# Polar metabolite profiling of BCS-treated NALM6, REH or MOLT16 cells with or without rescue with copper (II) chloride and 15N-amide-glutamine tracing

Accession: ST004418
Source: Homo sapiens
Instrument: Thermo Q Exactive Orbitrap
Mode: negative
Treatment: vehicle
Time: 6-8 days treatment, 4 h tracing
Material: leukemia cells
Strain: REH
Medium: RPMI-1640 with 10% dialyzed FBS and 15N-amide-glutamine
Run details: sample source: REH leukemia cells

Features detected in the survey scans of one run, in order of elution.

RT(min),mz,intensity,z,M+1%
6.47,258.028,2.7e5,-,-
6.47,168.047,2.6e5,-,-
6.47,244.008,2.5e5,-,-
6.50,151.982,1.5e6,-,-
6.50,812.921,1.4e6,1,43
6.50,107.992,8.3e5,-,-
6.50,258.092,7.8e5,-,-
6.50,175.026,7.5e5,-,-
6.50,78.906,6.2e5,-,-
6.50,87.997,5.1e5,-,-
6.50,152.986,4.8e5,-,-
6.50,108.005,4.4e5,-,-
6.50,257.956,4.1e5,-,-
6.50,234.970,3.2e5,-,-
6.50,117.021,3.2e5,-,-
6.52,83.025,2.4e6,-,-
6.52,109.042,1.8e6,-,-
6.52,91.030,1.5e6,-,-
6.52,123.058,5.6e5,-,-
6.52,120.058,4.8e5,-,-
6.52,168.014,4.4e5,-,-
6.52,198.003,4.2e5,-,-
6.52,408.060,4.1e5,-,-
6.52,86.025,3.4e5,-,-
6.52,85.005,3.1e5,-,-
6.52,99.020,2.9e5,-,-
6.52,257.940,2.6e5,-,-
6.52,352.016,2.5e5,-,-
6.52,82.030,2.5e5,-,-
6.52,122.038,2.2e5,-,-
6.52,260.094,1.8e5,-,-
6.52,126.021,1.7e5,-,-
6.54,394.754,1.1e6,-,-
6.54,394.885,4.2e5,-,-
6.54,98.025,4.0e5,-,-
6.54,319.003,3.3e5,-,-
6.54,258.008,3.2e5,-,-
6.54,209.031,2.9e5,-,-
6.54,100.012,1.9e5,-,-
6.57,153.994,1.2e6,-,-
6.57,106.997,7.3e5,-,-
6.59,383.047,4.5e5,-,-
6.61,409.044,2.1e6,-,-
6.61,395.174,2.1e6,-,-
6.61,594.980,2.1e6,-,-
6.61,245.016,1.6e6,-,-
6.61,398.956,1.5e6,-,-
6.61,394.764,1.4e6,-,-
6.61,390.039,1.2e6,-,-
6.61,555.021,1.1e6,-,-
6.61,625.951,9.8e5,-,-
6.61,277.996,9.6e5,-,-
6.61,416.948,9.2e5,-,-
6.61,436.046,6.6e5,-,-
6.61,365.995,5.0e5,-,-
6.61,294.994,4.6e5,-,-
6.61,316.040,4.4e5,-,-
6.61,378.970,4.3e5,-,-
6.61,379.979,3.7e5,-,-
6.62,87.885,2.5e6,-,-
6.62,812.922,1.7e6,-,-
6.62,794.937,1.2e6,-,-
6.62,87.997,8.0e5,-,-
6.62,270.043,5.1e5,-,-
6.62,152.986,4.8e5,-,-
6.62,261.975,3.9e5,-,-
6.62,368.010,3.6e5,-,-
6.62,814.917,3.4e5,-,-
6.62,110.026,3.3e5,-,-
6.62,134.009,3.2e5,-,-
6.62,157.125,2.7e5,-,-
6.62,152.037,2.6e5,-,-
6.62,246.986,2.5e5,-,-
6.62,258.025,2.2e5,-,-
6.62,349.015,2.1e5,-,-
6.62,261.990,1.7e5,-,-
6.62,322.981,1.7e5,-,-
6.69,259.971,2.9e5,-,-
6.69,272.003,2.3e6,-,-
6.69,106.997,6.7e5,-,-
6.69,130.024,5.7e5,-,-
6.69,121.031,5.0e5,-,-
6.69,258.089,4.2e5,-,-
6.69,201.022,4.0e5,-,-
6.69,229.978,4.0e5,-,-
6.69,153.990,2.8e5,-,-
6.69,369.003,2.5e5,-,-
6.69,235.978,2.1e5,-,-
6.69,428.933,1.9e5,-,-
6.69,277.944,1.7e5,-,-
6.71,319.004,3.0e5,-,-
6.72,366.988,2.1e5,-,-
6.74,260.969,1.9e5,-,-
6.74,258.023,1.8e5,-,-
6.76,398.957,6.8e5,-,-
6.76,87.997,4.1e5,-,-
6.76,257.964,3.9e5,-,-
6.76,261.991,2.4e5,-,-
6.76,381.990,1.9e5,-,-
6.76,243.985,1.7e5,-,-
6.81,272.003,1.6e6,-,-
6.81,102.020,5.8e5,-,-
6.81,183.014,2.2e5,-,-
6.81,135.022,2.1e5,-,-
6.81,161.037,2.0e5,-,-
6.83,394.987,1.4e6,-,-
6.83,409.044,6.8e5,-,-
6.83,245.972,4.2e5,-,-
6.83,277.944,4.2e5,-,-
6.83,395.940,4.1e5,-,-
6.83,257.875,2.9e5,-,-
6.83,372.958,1.7e5,-,-
6.84,274.001,2.9e5,-,-
6.84,395.023,2.0e5,-,-
6.84,337.014,1.9e5,-,-
6.84,234.986,1.7e5,-,-
6.86,394.760,6.6e5,1,16
6.86,394.923,4.6e5,-,-
6.86,145.016,1.2e6,-,-
6.86,94.981,6.6e5,-,-
6.86,321.985,5.6e5,-,-
6.86,394.916,2.3e5,-,-
6.86,120.058,2.0e5,-,-
6.89,106.997,4.8e5,-,-
6.91,812.921,2.3e6,1,35
6.91,122.026,4.2e5,-,-
6.91,87.996,4.1e5,-,-
6.91,228.979,2.8e5,-,-
6.91,246.019,2.8e5,-,-
6.91,185.988,2.0e5,-,-
6.91,353.008,1.9e5,-,-
6.91,154.983,1.9e5,-,-
6.94,87.885,1.7e6,-,-
6.94,794.936,7.6e5,1,26
6.94,409.044,6.3e5,-,-
6.94,126.988,5.1e5,-,-
6.94,390.038,4.9e5,-,-
6.94,157.125,3.3e5,-,-
6.94,98.025,2.9e5,-,-
6.94,115.042,2.9e5,-,-
6.94,84.332,2.7e5,-,-
6.94,396.934,2.7e5,-,-
6.94,234.034,2.4e5,-,-
6.94,167.990,2.3e5,-,-
6.94,137.106,2.2e5,-,-
6.94,417.951,1.9e5,-,-
6.94,273.006,1.8e5,-,-
6.94,608.975,1.8e5,-,-
6.94,408.048,1.8e5,-,-
6.94,382.982,1.8e5,-,-
6.94,294.994,1.7e5,-,-
6.96,586.993,2.2e6,1,30
6.96,391.034,2.1e6,-,-
6.96,246.024,1.5e6,-,-
6.96,395.000,1.3e6,-,-
6.96,394.756,1.2e6,-,-
6.96,394.930,1.1e6,-,-
6.96,436.046,9.6e5,-,-
6.96,382.966,9.2e5,-,-
6.96,187.024,9.1e5,-,-
6.96,625.950,7.5e5,1,23
6.96,316.040,6.7e5,-,-
6.96,152.987,6.2e5,-,-
6.96,584.978,6.1e5,1,23
6.96,363.038,6.0e5,-,-
6.96,200.999,5.8e5,-,-
6.96,365.994,5.6e5,-,-
6.96,395.995,5.2e5,-,-
6.96,289.038,4.6e5,-,-
6.96,395.015,4.6e5,-,-
6.96,293.177,3.9e5,-,-
6.96,136.042,3.5e5,-,-
6.96,379.979,3.5e5,-,-
6.96,378.970,3.1e5,-,-
6.96,114.021,2.9e5,-,-
6.96,229.978,2.8e5,-,-
6.96,94.996,2.5e5,-,-
6.96,366.987,2.4e5,-,-
6.96,243.991,2.4e5,-,-
6.96,172.959,2.4e5,-,-
6.96,428.933,2.4e5,-,-
6.96,245.972,2.2e5,-,-
6.96,364.062,2.2e5,-,-
6.96,283.265,2.2e5,-,-
6.96,319.003,2.2e5,-,-
6.96,218.025,2.1e5,-,-
6.96,776.959,2.0e5,-,-
6.96,413.085,1.9e5,-,-
6.98,106.042,1.6e6,-,-
6.98,83.025,1.2e6,-,-
6.98,115.078,2.2e5,-,-
6.98,170.011,1.9e5,-,-
7.01,217.021,2.2e6,-,-
7.01,426.938,2.0e6,1,12
7.01,555.021,1.6e6,1,27
7.01,726.995,1.2e6,1,39
7.01,537.011,1.0e6,1,27
7.01,122.993,1.0e6,-,-
7.01,416.948,9.0e5,-,-
7.01,246.024,7.0e5,-,-
7.01,123.011,3.8e5,-,-
7.01,295.885,3.3e5,-,-
7.01,553.006,3.1e5,-,-
7.01,394.764,3.0e5,-,-
7.01,286.920,2.7e5,-,-
7.01,394.884,2.6e5,-,-
7.01,242.177,2.5e5,-,-
7.01,395.054,2.2e5,-,-
7.01,372.958,2.2e5,-,-
7.01,395.030,1.9e5,-,-
7.01,460.901,1.7e5,-,-
7.03,365.037,9.4e5,-,-
7.03,99.009,2.0e6,-,-
7.03,132.058,3.0e5,-,-
7.05,384.975,1.8e5,-,-
7.08,349.015,3.7e5,-,-
7.08,258.023,1.6e5,-,-
7.11,116.073,7.6e5,-,-
7.11,138.972,2.3e5,-,-
7.13,245.016,1.4e6,-,-
7.13,276.988,1.3e6,-,-
7.13,122.087,7.6e5,-,-
7.13,416.948,6.6e5,-,-
7.13,201.027,4.7e5,-,-
7.13,384.976,3.1e5,-,-
7.13,727.997,2.7e5,-,-
7.13,395.180,2.0e5,-,-
7.13,608.975,1.9e5,-,-
7.15,555.021,1.8e6,1,25
7.15,426.938,1.3e6,1,15
7.15,537.011,1.3e6,1,26
7.15,260.993,9.8e5,-,-
7.15,391.034,8.8e5,1,10
7.15,586.994,7.5e5,-,-
7.15,553.006,5.2e5,1,18
7.15,625.951,4.0e5,1,14
7.15,347.027,3.5e5,-,-
7.15,366.040,3.5e5,-,-
7.15,584.978,3.3e5,1,22
7.15,394.759,3.2e5,1,12
7.15,398.957,2.9e5,-,-
7.15,390.038,2.6e5,-,-
7.15,395.941,2.2e5,-,-
7.15,245.972,2.2e5,-,-
7.15,335.044,2.2e5,-,-
7.15,274.058,2.1e5,-,-
7.15,277.944,2.1e5,-,-
7.15,458.904,1.9e5,-,-
7.15,594.980,1.7e5,-,-
7.16,177.042,1.5e6,-,-
7.16,113.001,2.1e5,-,-
7.18,365.037,2.1e6,-,-
7.18,355.053,2.0e6,1,15
7.18,269.040,1.9e6,1,18
7.18,246.024,9.2e5,-,-
7.18,382.966,8.8e5,-,-
7.18,337.042,7.4e5,1,15
7.18,323.063,7.1e5,-,-
7.18,316.040,6.0e5,-,-
7.18,226.998,4.5e5,-,-
7.18,254.016,4.0e5,-,-
7.18,307.049,2.0e5,-,-
7.18,295.886,1.7e5,-,-
7.21,106.042,1.7e6,-,-
7.23,128.037,2.6e6,-,-
7.23,146.047,7.2e5,-,-
7.26,365.036,2.6e6,1,12
7.26,163.026,2.4e6,1,5
7.26,117.021,6.5e5,-,-
7.26,100.004,1.6e5,-,-
7.28,119.037,2.3e6,1,4
7.28,145.016,1.3e6,-,-
7.28,351.012,1.2e6,-,-
7.28,71.014,8.5e5,-,-
7.28,83.014,5.1e5,-,-
7.28,120.072,4.9e5,-,-
7.28,88.988,3.8e5,-,-
7.28,133.016,3.4e5,-,-
7.28,169.063,3.0e5,-,-
7.28,134.051,2.7e5,-,-
7.28,193.037,2.4e5,-,-
7.28,271.058,2.2e5,-,-
7.28,189.005,2.2e5,-,-
7.30,363.038,1.5e6,-,-
7.30,391.033,1.4e6,-,-
7.30,87.009,1.3e6,-,-
7.30,247.027,1.1e6,-,-
7.30,555.021,9.1e5,-,-
7.30,323.063,7.1e5,-,-
7.30,518.964,5.1e5,-,-
7.30,247.047,4.7e5,-,-
7.30,378.989,4.5e5,-,-
7.30,72.993,2.9e5,-,-
7.30,291.036,2.7e5,-,-
7.30,221.031,1.8e5,-,-
7.33,116.037,3.6e5,-,-
7.33,197.032,2.3e5,-,-
7.33,73.030,1.9e5,-,-
7.35,363.039,2.7e6,-,-
7.35,321.002,2.3e6,-,-
7.35,141.021,2.2e6,-,-
7.35,304.068,1.8e6,1,14
7.35,335.063,1.8e6,1,16
7.35,275.022,1.8e6,-,-
7.35,121.001,1.8e6,-,-
7.35,493.065,1.7e6,-,-
7.35,146.047,1.7e6,-,-
7.35,165.068,1.6e6,1,9
7.35,231.052,1.5e6,-,-
7.35,518.964,1.3e6,1,20
7.35,230.011,1.2e6,-,-
7.35,431.095,1.1e6,1,15
7.35,382.966,1.1e6,-,-
7.35,165.998,1.1e6,-,-
7.35,555.021,1.1e6,-,-
7.35,335.017,1.0e6,-,-
7.35,276.988,1.0e6,-,-
7.35,155.002,9.9e5,-,-
7.35,151.053,9.8e5,-,-
7.35,153.069,9.5e5,-,-
7.35,155.994,9.2e5,-,-
7.35,109.042,9.0e5,-,-
7.35,323.063,8.8e5,-,-
7.35,409.044,8.7e5,-,-
7.35,207.052,8.2e5,-,-
7.35,378.989,8.0e5,1,16
7.35,291.009,7.5e5,-,-
7.35,269.040,7.5e5,-,-
7.35,123.058,7.1e5,-,-
7.35,247.047,7.0e5,-,-
7.35,245.016,6.9e5,-,-
7.35,362.042,6.6e5,-,-
7.35,260.993,6.2e5,-,-
7.35,135.058,6.0e5,-,-
7.35,217.036,6.0e5,-,-
7.35,426.938,5.8e5,-,-
7.35,174.042,5.6e5,-,-
7.35,293.052,5.6e5,-,-
7.35,155.048,5.5e5,-,-
7.35,274.058,4.9e5,-,-
7.35,255.063,4.8e5,-,-
7.35,452.042,4.7e5,-,-
7.35,256.047,4.7e5,-,-
7.35,385.090,4.6e5,-,-
7.35,203.021,4.5e5,-,-
7.35,91.030,4.5e5,-,-
7.35,390.049,4.4e5,-,-
7.35,342.095,4.3e5,-,-
7.35,187.026,4.2e5,-,-
7.35,333.047,4.1e5,-,-
7.35,199.026,4.0e5,-,-
7.35,287.041,4.0e5,-,-
7.35,201.983,3.9e5,-,-
7.35,303.084,3.8e5,-,-
7.35,134.051,3.8e5,-,-
7.35,557.018,3.4e5,-,-
7.35,273.062,3.4e5,-,-
7.35,192.053,3.2e5,-,-
7.35,439.047,3.1e5,-,-
7.35,291.036,3.0e5,-,-
7.35,245.031,2.9e5,-,-
7.35,125.026,2.9e5,-,-
7.35,381.971,2.8e5,-,-
7.35,235.047,2.8e5,-,-
7.35,150.069,2.7e5,-,-
7.35,436.046,2.6e5,-,-
7.35,183.079,2.6e5,-,-
7.35,292.068,2.5e5,-,-
7.35,171.043,2.5e5,-,-
7.35,139.053,2.4e5,-,-
7.35,201.089,2.4e5,-,-
7.35,229.959,2.3e5,-,-
7.35,140.037,2.3e5,-,-
7.35,465.101,2.3e5,-,-
7.35,353.008,2.2e5,-,-
7.35,413.085,2.1e5,-,-
7.35,144.032,2.1e5,-,-
7.35,505.003,2.1e5,-,-
7.35,246.063,2.1e5,-,-
7.35,289.057,2.0e5,-,-
7.35,95.025,2.0e5,-,-
7.35,82.041,1.9e5,-,-
7.35,129.040,1.9e5,-,-
7.35,192.031,1.9e5,-,-
7.35,352.016,1.8e5,-,-
7.35,125.037,1.8e5,-,-
7.35,169.016,1.8e5,-,-
7.35,313.105,1.8e5,-,-
7.35,263.041,1.8e5,-,-
7.35,229.084,1.8e5,-,-
7.35,269.079,1.7e5,-,-
7.35,232.007,1.7e5,-,-
7.35,386.973,1.7e5,-,-
7.35,244.008,1.7e5,-,-
7.37,273.074,4.7e5,-,-
7.37,302.052,2.5e5,-,-
7.37,301.068,1.7e5,-,-
7.38,142.016,1.7e6,-,-
7.38,124.000,1.7e6,-,-
7.38,83.025,1.3e6,-,-
